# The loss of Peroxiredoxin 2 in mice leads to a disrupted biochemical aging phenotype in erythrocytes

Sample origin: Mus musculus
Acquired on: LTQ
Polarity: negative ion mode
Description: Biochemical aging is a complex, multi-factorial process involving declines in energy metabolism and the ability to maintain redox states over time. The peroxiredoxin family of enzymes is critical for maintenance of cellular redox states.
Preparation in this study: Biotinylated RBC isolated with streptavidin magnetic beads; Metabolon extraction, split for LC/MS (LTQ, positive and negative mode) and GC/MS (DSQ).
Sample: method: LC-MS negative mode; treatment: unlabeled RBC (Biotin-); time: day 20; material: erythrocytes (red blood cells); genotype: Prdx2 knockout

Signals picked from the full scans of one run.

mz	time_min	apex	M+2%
168.1	1.46	3.4e3	-
224.1	1.47	4.8e3	-
329.3	1.47	1.3e3	-
285.4	1.47	1.3e3	-
206.3	1.47	1.3e3	-
110.2	1.48	1.4e3	-
368.2	1.49	1.1e3	-
261.1	1.51	1.6e3	-
330.5	1.51	1.8e3	-
228.0	1.52	5.2e3	-
267.1	1.53	1.1e4	-
302.2	1.53	2.6e3	-
242.1	1.53	1.9e3	-
301.1	1.53	1.0e3	-
237.2	1.54	2.3e3	-
378.2	1.54	2.2e3	-
363.1	1.54	6.9e3	-
181.1	1.54	3.8e3	-
237.0	1.54	1.7e3	-
246.8	1.54	1.5e3	-
259.1	1.56	5.4e3	-
222.2	1.56	3.0e3	-
355.1	1.56	1.9e3	22
282.3	1.56	1.2e3	-
280.6	1.58	1.1e3	-
156.3	1.58	1.9e3	-
160.2	1.60	1.4e3	-
410.0	1.64	8.5e3	-
412.1	1.64	3.0e3	-
420.2	1.64	3.3e3	-
244.2	1.65	1.6e3	-
328.7	1.65	1.2e3	-
236.1	1.67	3.5e3	-
204.5	1.67	2.9e3	-
258.3	1.67	1.0e3	-
190.2	1.67	4.3e3	-
662.3	1.67	1.1e3	-
228.3	1.68	3.1e3	-
398.2	1.68	3.1e3	-
380.8	1.68	2.0e3	-
216.3	1.69	1.2e3	-
282.5	1.69	1.2e3	-
380.9	1.69	1.2e3	-
251.0	1.70	1.4e3	-
328.1	1.71	1.1e3	-
383.2	1.72	2.2e3	-
262.6	1.72	9.7e2	-
442.9	1.73	5.2e3	15
246.7	1.74	1.8e3	-
252.2	1.74	1.2e3	-
293.1	1.74	1.2e3	-
513.0	1.74	1.5e3	-
226.2	1.75	1.2e3	-
344.7	1.75	9.7e2	-
203.0	1.76	1.8e3	-
421.0	1.76	1.4e3	-
245.8	1.77	1.4e3	-
258.3	1.77	1.1e3	-
266.4	1.77	1.0e3	-
120.4	1.78	3.2e3	-
328.4	1.78	1.1e3	-
160.2	1.79	1.6e3	-
249.1	1.79	1.0e3	-
435.1	1.81	1.1e4	-
244.8	1.81	2.3e3	-
434.4	1.81	1.7e3	-
407.0	1.81	9.8e2	-
497.9	1.82	2.4e3	-
246.1	1.84	2.1e3	-
244.1	1.84	1.1e3	-
193.1	1.85	6.7e3	-
341.2	1.85	2.5e3	-
430.0	1.85	1.6e3	-
328.3	1.85	1.3e3	-
387.1	1.85	1.0e3	-
250.2	1.86	1.2e3	-
247.0	1.87	1.5e3	-
570.3	1.87	1.2e3	-
301.1	1.87	1.1e3	-
188.1	1.87	2.4e3	-
333.6	1.87	1.5e3	-
240.0	1.88	1.4e4	-
272.0	1.88	2.2e3	-
218.0	1.89	1.3e4	-
233.2	1.89	9.9e3	-
217.3	1.89	3.9e3	-
256.2	1.89	3.7e3	-
239.0	1.89	1.9e3	-
715.5	1.89	1.7e3	-
383.2	1.89	1.5e3	-
578.0	1.89	1.2e3	-
367.3	1.90	4.6e3	-
170.2	1.90	3.7e3	-
344.1	1.90	3.7e3	-
268.0	1.90	1.9e3	-
208.2	1.90	1.9e3	-
222.2	1.90	1.8e3	-
359.2	1.90	1.5e3	-
282.3	1.90	1.4e3	-
540.5	1.90	1.3e3	-
